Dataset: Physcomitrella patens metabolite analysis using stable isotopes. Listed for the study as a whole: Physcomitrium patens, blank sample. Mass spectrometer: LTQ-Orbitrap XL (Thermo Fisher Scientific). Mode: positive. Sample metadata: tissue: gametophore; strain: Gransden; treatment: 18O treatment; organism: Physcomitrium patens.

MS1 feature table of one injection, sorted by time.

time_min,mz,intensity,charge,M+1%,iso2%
19.16,405.169,1.7e4,-,-,-
19.16,374.097,1.6e4,1,22,-
19.20,222.652,5.6e4,2,28,-
19.25,171.149,1.5e5,-,-,-
19.29,690.217,1.7e4,-,-,-
19.33,205.649,6.4e4,2,24,-
19.33,410.291,3.3e4,-,-,-
19.33,315.181,2.1e4,-,-,-
19.33,481.229,1.8e4,-,-,-
19.37,158.961,9.6e4,-,-,-
19.37,160.133,5.1e4,-,-,-
19.37,385.317,2.9e4,-,-,-
19.37,338.145,2.5e4,-,-,-
19.37,272.186,1.7e4,-,-,-
19.41,119.107,5.9e4,-,-,-
19.41,199.029,5.4e4,-,-,-
19.41,384.186,3.5e4,-,-,-
19.41,194.159,2.8e4,-,-,-
19.41,446.129,2.7e4,-,-,-
19.41,411.092,2.6e4,-,-,-
19.41,377.146,2.6e4,-,-,-
19.41,620.208,2.1e4,-,-,-
19.41,367.160,2.0e4,-,-,-
19.41,548.161,1.8e4,-,-,-
19.41,622.213,1.6e4,1,29,28
19.50,102.091,9.6e4,-,-,-
19.50,507.692,2.7e4,2,41,-
19.50,338.135,2.1e4,-,-,-
19.50,375.203,2.0e4,-,-,-
19.50,408.176,1.6e4,1,23,-
19.54,158.961,8.6e4,-,-,-
19.54,443.170,6.0e4,2,44,-
19.54,390.140,5.5e4,-,-,-
19.54,362.207,3.4e4,1,21,24
19.54,373.113,3.4e4,-,-,-
19.54,319.081,1.9e4,-,-,-
19.54,410.166,1.7e4,-,-,-
19.58,333.097,1.4e5,1,16,5
19.58,369.118,7.3e4,1,14,-
19.58,351.107,5.8e4,1,18,-
